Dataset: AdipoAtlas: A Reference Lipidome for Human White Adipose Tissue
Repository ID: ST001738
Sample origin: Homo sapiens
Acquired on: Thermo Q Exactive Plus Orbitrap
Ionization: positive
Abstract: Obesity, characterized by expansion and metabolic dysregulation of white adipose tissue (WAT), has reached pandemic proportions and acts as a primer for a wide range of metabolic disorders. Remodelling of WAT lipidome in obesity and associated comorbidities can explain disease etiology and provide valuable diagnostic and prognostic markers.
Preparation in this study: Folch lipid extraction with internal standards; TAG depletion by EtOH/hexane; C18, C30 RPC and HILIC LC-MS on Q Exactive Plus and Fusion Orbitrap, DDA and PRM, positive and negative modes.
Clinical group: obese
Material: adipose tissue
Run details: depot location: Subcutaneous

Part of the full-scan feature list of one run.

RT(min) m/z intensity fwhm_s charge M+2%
4.18 198.997 2.6e5 20 - -
4.18 681.494 2.3e5 9 2 -
4.18 639.411 2.2e5 18 - -
4.18 488.288 2.2e5 47 2 -
4.19 689.455 1.3e6 42 2 -
4.19 287.110 8.7e5 10 1 -
4.20 655.904 2.4e5 30 - -
4.21 302.196 7.2e5 21 - -
4.24 341.353 2.8e5 6 - -
4.24 412.237 2.4e5 12 - -
4.26 365.243 3.6e5 7 - -
4.27 411.234 1.1e6 13 - -
4.27 471.266 7.5e5 15 1 -
4.27 493.248 5.2e5 13 - -
4.27 164.967 5.6e5 130 - -
4.27 377.725 2.7e5 13 - -
4.27 256.300 2.6e5 7 - -
4.28 214.095 3.7e5 5 - -
4.29 678.419 2.5e5 18 - -
4.30 229.191 6.1e5 6 - -
4.31 219.174 1.3e6 10 1 -
4.31 568.406 8.0e5 7 1 -
4.31 153.114 6.7e5 4 - -
4.31 165.114 4.7e5 6 - -
4.31 192.124 2.8e5 5 - -
4.33 163.098 5.1e5 3 - -
4.33 178.109 2.7e5 4 - -
4.33 190.109 2.2e5 2 - -
4.34 214.085 4.6e5 8 - -
4.34 325.227 8.7e5 5 1 -
4.34 160.970 4.7e5 93 - -
4.35 370.735 1.1e6 22 2 -
4.35 405.213 9.3e5 12 - -
4.35 740.463 9.2e5 22 1 -
4.35 423.737 5.9e5 22 - -
4.35 381.726 4.6e5 11 2 -
4.35 677.918 4.0e5 21 - -
4.35 205.038 3.3e5 40 - -
4.36 412.746 7.1e5 22 2 -
4.36 738.492 3.3e5 40 - -
4.36 214.095 3.1e5 3 - -
4.37 216.096 4.1e5 73 - -
4.39 400.379 2.4e6 5 1 -
4.39 711.970 9.9e5 48 - -
4.39 198.996 3.0e5 26 - -
4.39 422.764 2.7e5 24 - -
4.39 406.217 2.3e5 11 - -
4.40 313.321 4.9e5 5 1 -
4.40 377.233 1.1e6 15 2 -
4.40 725.986 4.6e5 17 - -
4.40 676.944 3.5e5 42 - -
4.40 738.994 2.4e5 45 2 -
4.41 398.363 3.6e5 6 - -
4.42 214.095 4.0e5 5 - -
4.43 202.073 3.7e5 106 - -
4.43 238.217 3.0e5 5 - -
4.43 764.559 2.1e5 8 1 -
4.44 214.095 4.1e5 6 - -
4.44 160.973 3.9e5 173 - -
4.45 540.374 2.2e6 8 1 6
4.45 316.962 5.8e5 105 - -
4.45 214.084 5.3e5 6 - -
4.45 545.330 4.9e5 7 1 -
4.46 153.114 5.0e5 3 - -
4.46 151.098 4.4e5 3 - -
4.46 649.105 3.3e5 9 - -
4.46 325.321 2.8e5 5 - -
4.46 368.720 2.2e5 12 - -
4.47 158.978 1.1e6 102 - -
4.48 372.347 1.9e6 5 1 -
4.48 201.002 6.6e5 114 - -
4.48 163.969 3.2e5 83 - -
4.49 204.196 1.5e6 6 1 -
4.49 386.238 4.4e5 43 - -
4.49 736.527 3.7e5 6 1 -
4.49 202.013 3.6e5 95 - -
4.49 185.021 3.4e5 23 - -
4.50 159.976 3.2e5 3 - -
4.50 661.424 2.3e5 9 2 -
4.51 214.085 4.6e5 7 - -
4.53 747.999 3.5e5 44 - -
4.53 367.274 2.8e5 4 - -
4.53 510.302 2.7e5 36 - -
4.53 725.484 5.2e5 44 - -
4.54 176.983 2.4e6 44 - -
4.54 214.096 3.5e5 4 - -
4.55 430.389 1.6e6 5 1 -
4.55 711.468 1.4e6 45 - -
4.55 161.968 1.2e6 135 - -
4.55 204.994 5.6e5 190 - -
4.55 649.440 3.1e5 22 - -
4.55 164.107 2.7e5 7 - -
4.55 279.931 2.5e5 109 - -
4.56 217.050 2.0e6 40 - -
4.56 428.373 3.7e5 6 - -
4.56 194.994 2.8e5 73 - -
4.56 328.210 2.7e5 6 - -
4.56 702.408 2.5e5 22 - -
4.56 165.965 2.2e5 92 - -
4.57 163.967 2.8e5 101 - -
